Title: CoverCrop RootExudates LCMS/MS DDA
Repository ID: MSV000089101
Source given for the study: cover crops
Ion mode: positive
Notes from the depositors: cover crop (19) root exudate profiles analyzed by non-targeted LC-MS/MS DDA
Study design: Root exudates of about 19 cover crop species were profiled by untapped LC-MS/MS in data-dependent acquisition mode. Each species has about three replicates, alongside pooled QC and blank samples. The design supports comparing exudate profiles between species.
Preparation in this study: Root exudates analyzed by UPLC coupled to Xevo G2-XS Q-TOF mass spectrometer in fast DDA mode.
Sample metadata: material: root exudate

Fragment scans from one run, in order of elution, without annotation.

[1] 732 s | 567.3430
No.|m/z|Intensität
1|133.089|260
2|141.123|250
3|175.150|308
4|223.223|365
5|226.139|240
6|277.178|423
7|285.243|250
8|294.162|240
9|307.203|260
10|313.277|240
11|367.283|337
12|377.284|413
13|519.565|288
14|525.380|356
15|530.431|279
16|531.416|452
17|531.442|1000
18|550.451|279

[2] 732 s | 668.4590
No.|m/z|Intensität
1|99.085|172
2|185.080|179
3|210.146|361
4|210.155|347
5|224.167|840
6|238.181|437
7|283.263|1000
8|297.276|208
9|311.297|790
10|311.312|189
11|313.273|483
12|412.233|622
13|413.242|182
14|441.325|463
15|455.339|181
16|522.421|314
17|536.431|248
18|537.430|189

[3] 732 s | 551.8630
No.|m/z|Intensität
1|153.114|701
2|188.150|456
3|204.128|438
4|271.259|456
5|297.225|614
6|323.298|544
7|336.214|491
8|367.263|438
9|385.294|491
10|393.192|666
11|429.116|701
12|433.272|438
13|445.290|438
14|463.322|631
15|511.293|474
16|512.324|789
17|518.364|1000
18|534.319|614

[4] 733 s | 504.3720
No.|m/z|Intensität
1|133.088|1000
2|157.099|270
3|165.122|315
4|166.122|270
5|196.176|258
6|222.108|270
7|241.086|371
8|313.113|562
9|315.171|405
10|323.274|337
11|388.288|292
12|400.200|258
13|442.331|360
14|443.394|607
15|461.229|270
16|463.173|258
17|463.292|461
18|482.249|258

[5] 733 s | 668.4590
No.|m/z|Intensität
1|128.077|347
2|224.166|656
3|257.253|214
4|283.261|1000
5|283.278|197
6|311.292|774
7|311.308|676
8|312.302|198
9|312.315|179
10|346.203|169
11|412.229|462
12|412.241|154
13|413.245|367
14|427.309|409
15|441.322|282
16|536.423|444
17|540.365|240
18|646.085|325

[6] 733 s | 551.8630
No.|m/z|Intensität
1|72.087|604
2|100.114|1000
3|111.118|625
4|115.075|583
5|138.129|978
6|152.107|854
7|166.165|583
8|175.143|583
9|212.159|521
10|215.084|583
11|224.167|749
12|285.124|521
13|314.034|854
14|372.236|687
15|398.049|666
16|463.248|604
17|518.851|625
18|537.585|625

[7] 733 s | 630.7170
No.|m/z|Intensität
1|117.093|1000
2|118.097|691
3|228.166|905
4|235.128|524
5|261.147|571
6|281.207|548
7|304.096|524
8|384.373|881
9|434.244|548
10|441.322|738
11|459.406|881
12|465.429|524
13|469.366|976
14|491.345|691
15|569.496|667
16|590.269|643
17|597.072|571
18|611.344|738

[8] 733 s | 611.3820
No.|m/z|Intensität
1|89.058|566
2|114.128|660
3|117.091|490
4|164.074|755
5|183.048|547
6|189.166|660
7|210.157|528
8|214.151|510
9|238.134|774
10|267.109|862
11|368.398|660
12|540.366|472
13|567.428|604
14|570.329|490
15|575.369|1000
16|576.429|472
17|595.867|642
18|600.595|472

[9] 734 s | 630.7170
No.|m/z|Intensität
1|139.925|956
2|195.093|353
3|199.164|382
4|237.119|397
5|341.208|353
6|355.193|515
7|372.285|603
8|467.350|456
9|470.847|353
10|505.773|868
11|533.366|412
12|544.415|412
13|553.401|427
14|576.383|794
15|588.321|353
16|593.435|785
17|611.415|1000
18|613.292|353

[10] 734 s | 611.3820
No.|m/z|Intensität
1|89.062|116
2|121.051|162
3|145.107|84
4|188.118|119
5|339.838|105
6|382.405|95
7|403.395|207
8|477.083|88
9|482.239|112
10|483.122|538
11|489.225|116
12|565.432|112
13|571.329|123
14|583.306|123
15|583.390|105
16|583.907|123
17|594.469|246
18|611.379|1000

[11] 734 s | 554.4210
No.|m/z|Intensität
1|138.089|459
2|138.096|325
3|138.105|94
4|156.105|249
5|157.108|66
6|223.069|83
7|238.183|1000
8|239.189|90
9|242.113|94
10|256.205|144
11|299.250|75
12|312.218|135
13|313.218|100
14|328.120|79
15|330.239|74
16|370.360|79
17|536.424|308
18|537.429|135

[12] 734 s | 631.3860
No.|m/z|Intensität
1|71.084|442
2|164.026|582
3|174.121|465
4|213.117|488
5|248.114|512
6|279.162|465
7|327.255|488
8|329.307|558
9|330.218|488
10|385.310|558
11|447.207|698
12|461.312|1000
13|483.348|465
14|515.128|465
15|549.463|442
16|592.024|442
17|592.260|465
18|594.448|907

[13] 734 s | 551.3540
No.|m/z|Intensität
1|115.121|252
2|121.098|235
3|138.087|244
4|145.105|270
5|151.151|217
6|209.193|217
7|210.143|287
8|228.078|278
9|330.194|217
10|349.341|365
11|428.828|226
12|508.390|226
13|510.407|374
14|511.336|304
15|516.392|252
16|518.337|1000
17|518.856|513
18|519.353|426

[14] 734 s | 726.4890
No.|m/z|Intensität
1|120.964|168
2|164.006|1000
3|164.016|162
4|182.129|202
5|282.181|286
6|350.249|252
7|440.274|185
8|469.361|191
9|585.481|797
10|585.503|326
11|586.494|424
12|586.514|191
13|621.442|286
14|659.400|236
15|683.479|640
16|684.471|365
17|685.495|163
18|712.750|191

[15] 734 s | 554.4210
No.|m/z|Intensität
1|138.092|1000
2|139.102|162
3|156.102|281
4|157.107|61
5|238.181|501
6|239.188|66
7|256.202|50
8|265.125|48
9|299.209|53
10|299.259|167
11|299.269|125
12|312.220|168
13|422.287|64
14|471.330|117
15|518.505|51
16|536.419|112
17|536.970|50
18|537.461|56

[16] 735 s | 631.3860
No.|m/z|Intensität
1|186.123|80
2|242.859|121
3|327.189|186
4|361.205|121
5|375.212|101
6|376.312|77
7|430.326|92
8|432.127|92
9|450.303|107
10|462.148|172
11|470.957|71
12|481.213|71
13|491.341|107
14|514.399|80
15|546.354|89
16|585.525|83
17|615.103|148
18|631.392|1000

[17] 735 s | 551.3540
No.|m/z|Intensität
1|83.091|359
2|110.116|195
3|239.253|289
4|271.268|304
5|280.206|297
6|352.290|523
7|387.802|195
8|416.319|211
9|422.147|226
10|473.318|406
11|475.307|218
12|487.457|258
13|492.201|250
14|518.347|375
15|521.231|234
16|534.411|281
17|534.994|500
18|551.349|1000

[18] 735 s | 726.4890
No.|m/z|Intensität
1|164.008|434
2|229.140|275
3|281.191|362
4|363.255|434
5|411.277|347
6|525.284|268
7|564.507|492
8|585.489|746
9|586.495|282
10|618.876|275
11|649.127|246
12|659.303|268
13|665.372|492
14|683.454|285
15|683.478|489
16|684.473|710
17|719.003|326
18|726.479|1000

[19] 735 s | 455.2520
No.|m/z|Intensität
1|93.072|173
2|111.050|180
3|152.103|151
4|275.283|201
5|288.139|216
6|290.165|151
7|314.106|158
8|329.142|1000
9|344.192|252
10|361.241|223
11|372.160|158
12|409.284|151
13|411.268|331
14|414.218|194
15|414.246|201
16|415.225|194
17|438.297|165
18|455.247|357

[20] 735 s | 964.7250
No.|m/z|Intensität
1|133.086|91
2|177.106|45
3|177.115|40
4|205.145|37
5|258.812|40
6|314.313|33
7|353.238|37
8|461.234|37
9|545.924|41
10|610.945|38
11|738.117|43
12|840.230|78
13|852.382|43
14|873.562|37
15|920.899|33
16|947.672|33
17|947.713|36
18|964.724|1000

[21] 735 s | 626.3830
No.|m/z|Intensität
1|111.040|460
2|114.064|500
3|128.066|460
4|145.028|820
5|311.093|460
6|329.144|520
7|359.204|500
8|383.330|600
9|389.137|500
10|391.282|520
11|402.247|660
12|404.178|520
13|441.291|620
14|449.211|1000
15|536.241|680
16|549.945|500
17|564.384|520
18|585.317|800

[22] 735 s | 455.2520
No.|m/z|Intensität
1|81.069|80
2|93.073|100
3|109.105|116
4|125.065|96
5|141.133|100
6|155.955|84
7|162.073|249
8|173.129|84
9|181.115|80
10|185.041|108
11|261.144|100
12|287.163|104
13|323.138|100
14|329.141|1000
15|357.143|92
16|371.834|108
17|383.137|84
18|415.266|157

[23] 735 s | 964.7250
No.|m/z|Intensität
1|97.088|68
2|117.098|31
3|341.300|36
4|359.217|43
5|600.664|110
6|617.367|35
7|653.451|41
8|680.612|35
9|782.371|33
10|830.470|43
11|841.637|29
12|846.950|29
13|848.531|43
14|880.413|28
15|947.673|29
16|947.706|29
17|948.693|33
18|964.721|1000

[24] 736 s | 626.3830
No.|m/z|Intensität
1|133.087|197
2|241.091|239
3|273.186|402
4|318.176|214
5|344.248|205
6|367.235|231
7|407.169|188
8|434.377|188
9|460.500|239
10|512.849|197
11|541.390|444
12|564.575|282
13|574.162|257
14|575.901|188
15|579.019|239
16|582.044|291
17|612.389|436
18|626.375|1000

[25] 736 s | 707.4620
No.|m/z|Intensität
1|174.127|5
2|233.813|8
3|244.172|7
4|327.156|9
5|480.416|5
6|490.444|6
7|547.808|6
8|556.866|7
9|558.244|6
10|570.803|11
11|581.406|5
12|662.345|8
13|662.426|5
14|667.375|7
15|694.057|8
16|707.468|1000

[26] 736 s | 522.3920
No.|m/z|Intensität
1|100.072|34
2|100.082|45
3|111.044|78
4|128.069|240
5|128.076|62
6|130.067|31
7|182.153|251
8|210.148|1000
9|210.159|265
10|210.954|52
11|211.155|142
12|284.273|35
13|423.300|32
14|423.332|52
15|439.076|49
16|441.326|54
17|485.372|32
18|499.563|47

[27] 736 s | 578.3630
No.|m/z|Intensität
1|87.045|400
2|90.066|783
3|101.066|716
4|161.050|500
5|204.989|566
6|215.148|467
7|233.174|400
8|247.252|633
9|256.187|433
10|340.253|416
11|367.254|400
12|412.216|467
13|478.096|566
14|479.357|550
15|491.304|400
16|493.981|1000
17|537.322|716
18|542.257|633

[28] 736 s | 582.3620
No.|m/z|Intensität
1|118.974|46
2|137.142|57
3|222.987|53
4|228.125|43
5|246.122|76
6|313.004|73
7|313.274|46
8|321.066|50
9|336.035|69
10|419.287|64
11|420.441|55
12|449.811|82
13|524.937|59
14|537.281|43
15|538.409|43
16|547.453|89
17|567.987|43
18|582.363|1000

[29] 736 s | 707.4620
No.|m/z|Intensität
1|145.105|8
2|389.220|6
3|438.268|6
4|565.497|6
5|565.517|7
6|574.359|5
7|596.691|6
8|597.481|5
9|656.459|6
10|663.462|8
11|705.544|6
12|707.472|1000

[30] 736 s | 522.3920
No.|m/z|Intensität
1|100.073|27
2|100.078|49
3|111.044|112
4|111.051|85
5|128.069|324
6|128.076|160
7|182.156|89
8|183.165|28
9|210.150|1000
10|211.149|29
11|211.161|31
12|228.158|78
13|283.273|28
14|313.280|78
15|423.307|58
16|441.343|52
17|481.342|39
18|505.410|47
